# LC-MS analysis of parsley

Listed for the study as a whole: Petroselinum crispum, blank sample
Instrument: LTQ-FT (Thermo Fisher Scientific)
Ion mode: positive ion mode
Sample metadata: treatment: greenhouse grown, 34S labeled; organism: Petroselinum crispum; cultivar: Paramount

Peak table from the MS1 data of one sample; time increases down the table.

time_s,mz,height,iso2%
6172,443.250,1.4e5,-
6172,942.568,6.4e4,-
6172,546.607,2.3e4,-
6176,663.461,2.9e4,-
6176,644.440,2.6e4,-
6176,644.588,2.1e4,-
6182,473.305,1.2e5,-
6182,740.497,9.6e4,-
6182,397.238,5.8e4,-
6182,641.297,4.7e4,-
6186,898.543,1.2e5,-
6186,622.372,7.9e4,-
6186,763.526,1.9e4,-
6186,840.572,1.8e4,-
6188,827.495,3.0e4,-
6188,557.325,2.0e4,-
6192,544.352,1.8e5,-
6192,822.538,1.5e5,19
6192,399.223,9.1e4,-
6192,541.316,3.5e4,-
6192,690.629,2.9e4,-
6192,459.384,2.7e4,-
6196,309.173,3.2e4,-
6196,339.166,2.4e4,-
6196,814.551,2.2e4,-
6199,563.266,1.3e5,-
6199,854.517,1.2e5,26
6199,485.269,3.5e4,-
6199,704.526,3.3e4,-
6199,581.293,3.2e4,-
6199,416.364,2.1e4,-
6202,507.345,3.0e4,-
6202,838.560,2.9e4,-
6202,751.538,1.7e4,-
6205,784.593,5.5e4,-
6205,451.285,3.3e4,-
6205,708.510,2.8e4,-
6209,665.405,2.9e4,-
6212,205.195,9.3e4,-
6212,675.478,2.1e4,-
6212,434.280,1.7e4,-
6216,528.322,2.0e5,-
6216,472.295,1.9e5,-
6216,810.491,1.2e5,-
6216,633.415,9.1e4,-
6216,782.546,8.5e4,-
6216,337.186,7.8e4,-
6216,747.524,4.3e4,-
6216,534.318,4.2e4,-
6216,599.679,2.2e4,-
6216,599.109,1.8e4,-
6220,632.406,5.2e4,-
6220,631.401,5.2e4,-
6220,420.303,3.7e4,-
6220,599.540,3.0e4,-
6220,634.409,2.7e4,-
6220,608.374,1.9e4,-
6220,599.178,1.8e4,-
6224,650.413,2.9e4,-
6227,746.520,8.5e4,-
6227,784.601,5.6e4,-
6230,766.464,8.6e4,-
6233,506.332,2.3e4,-
6236,822.538,7.5e4,-
6236,827.489,4.0e4,-
6236,598.407,3.5e4,-
6236,599.613,2.5e4,-
6236,704.412,2.1e4,-
6236,582.402,2.0e4,-
6240,661.411,8.1e4,-
6240,649.412,8.0e4,-
6240,1219.378,6.9e4,-
6240,597.394,4.3e4,-
6240,489.293,4.1e4,-
6240,600.324,3.6e4,-
6240,688.424,2.4e4,-
6240,643.403,2.3e4,-
6240,644.409,2.1e4,-
6240,599.646,1.9e4,-
6240,119.885,1.9e4,-
6240,843.468,1.9e4,-
6240,417.281,1.9e4,-
6240,181.122,1.9e4,-
6240,600.549,1.6e4,-
6243,784.590,3.9e4,-
6243,826.582,1.8e4,-
6246,645.416,8.4e4,-
6246,722.439,5.7e4,-
6246,223.206,4.2e4,-
6246,400.237,3.4e4,-
6249,780.528,1.0e5,-
6249,546.598,2.4e4,-
6251,808.559,1.8e5,-
6251,813.513,4.2e4,-
6251,773.520,3.7e4,-
6251,611.467,3.1e4,-
6251,672.430,2.2e4,-
6251,751.536,1.7e4,-
6254,947.515,1.2e5,24
6254,555.312,2.3e4,-
6257,931.541,1.2e5,17
6257,459.326,5.0e4,-
6257,581.400,4.0e4,-
6257,940.602,2.8e4,-
6257,634.419,1.8e4,-
6261,747.507,4.5e4,-
6264,996.630,5.6e4,-
6264,1010.643,5.4e4,-
6264,678.413,3.2e4,-
6264,954.622,2.2e4,-
6267,563.386,1.3e5,-
6267,592.401,9.7e4,-
6267,606.417,8.9e4,-
6267,393.243,7.6e4,-
6269,487.321,1.6e5,-
6269,411.253,1.3e5,-
6269,1047.614,9.8e4,31
6269,522.359,9.5e4,-
6269,578.422,3.8e4,-
6274,824.555,4.3e4,-
6278,565.405,9.8e4,-
6278,371.222,6.5e4,-
6282,249.206,2.1e4,-
6285,629.424,2.6e4,-
6285,643.587,1.5e4,-
6291,811.499,9.5e4,-
6291,812.487,4.0e4,-
6291,751.532,3.4e4,-
6291,784.586,1.5e4,-
6294,827.474,6.3e4,-
6294,282.279,5.4e4,-
6294,789.517,5.2e4,-
6294,924.273,4.7e4,79
6294,271.188,3.0e4,-
6294,838.559,3.0e4,-
6294,488.294,1.8e4,-
6294,815.557,1.6e4,-
6296,963.684,1.9e5,-
6296,507.348,1.6e5,-
6296,205.195,3.7e4,-
6296,782.573,3.0e4,-
6296,728.521,2.2e4,-
6296,223.206,1.9e4,-
6296,750.522,1.7e4,-
6296,840.566,1.6e4,-
6299,552.403,2.4e4,-
6308,354.319,3.6e4,-
6312,651.155,1.4e5,-
6312,195.087,3.6e4,-
6312,324.207,2.6e4,-
